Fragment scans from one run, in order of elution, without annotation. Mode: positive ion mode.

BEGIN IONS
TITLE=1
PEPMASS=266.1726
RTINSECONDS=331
69.070 5
121.051 47
135.054 9
152.056 13
180.034 21
198.045 19
248.097 19
266.173 100
END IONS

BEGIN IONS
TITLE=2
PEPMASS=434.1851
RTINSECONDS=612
119.085 100
135.081 36
166.038 7
300.112 13
367.149 18
415.211 13
434.186 8
END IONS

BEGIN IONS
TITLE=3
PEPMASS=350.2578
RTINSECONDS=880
95.086 11
112.028 44
131.002 88
223.049 19
295.195 64
313.205 46
350.257 100
END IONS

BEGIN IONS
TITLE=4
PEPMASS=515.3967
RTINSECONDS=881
95.085 7
112.028 32
131.001 16
231.143 38
295.195 19
313.205 17
350.257 100
387.242 22
515.396 34
END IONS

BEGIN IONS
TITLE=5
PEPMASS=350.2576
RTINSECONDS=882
81.070 6
95.085 11
112.028 38
131.002 97
223.049 19
295.194 65
313.205 39
350.258 100
END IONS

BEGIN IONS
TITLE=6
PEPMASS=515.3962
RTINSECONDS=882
71.085 5
85.101 9
112.028 37
131.001 20
231.144 56
295.194 27
313.205 16
350.258 100
387.241 24
515.395 44
END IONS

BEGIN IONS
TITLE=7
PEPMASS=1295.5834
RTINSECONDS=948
637.304 10
659.286 100
660.290 34
974.942 4
977.936 13
1293.081 13
1295.583 46
END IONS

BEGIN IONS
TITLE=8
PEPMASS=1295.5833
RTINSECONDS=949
637.306 9
659.287 100
660.291 33
977.939 12
1293.587 10
1295.585 48
END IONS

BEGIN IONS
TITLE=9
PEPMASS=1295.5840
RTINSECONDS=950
637.308 8
659.288 100
660.292 32
977.938 15
1293.604 6
1295.587 53
END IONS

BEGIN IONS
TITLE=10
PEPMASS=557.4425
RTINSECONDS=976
85.102 8
112.028 27
131.002 9
245.159 70
254.165 10
323.226 25
341.238 17
378.289 100
415.272 18
557.442 69
END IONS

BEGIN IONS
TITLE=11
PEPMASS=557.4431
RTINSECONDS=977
85.101 8
112.028 26
131.001 13
245.158 88
254.163 10
323.225 27
341.236 18
378.289 100
415.272 27
557.440 72
END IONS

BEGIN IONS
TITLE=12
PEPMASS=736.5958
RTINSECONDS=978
378.288 34
381.296 100
557.441 14
END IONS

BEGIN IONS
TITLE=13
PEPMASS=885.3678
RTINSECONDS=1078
91.054 20
119.085 100
377.056 8
495.134 6
649.213 7
689.245 7
767.290 6
807.319 4
885.366 67
END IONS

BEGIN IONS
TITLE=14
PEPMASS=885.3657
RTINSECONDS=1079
91.054 19
119.085 100
377.055 8
495.133 4
649.211 6
689.242 7
807.317 4
885.366 54
END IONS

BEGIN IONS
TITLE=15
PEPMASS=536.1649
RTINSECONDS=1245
73.046 36
147.066 56
149.045 37
221.084 15
281.051 100
299.062 64
326.965 15
503.106 25
519.138 14
536.165 15
END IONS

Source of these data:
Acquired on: impact II
This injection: run type: medium control; time: 48 h; medium: SCFM2; extract: C18 solid-phase extraction; dose: 30 uM
Project: Burkholderia trimethoprim SCFM2vsLB
MassIVE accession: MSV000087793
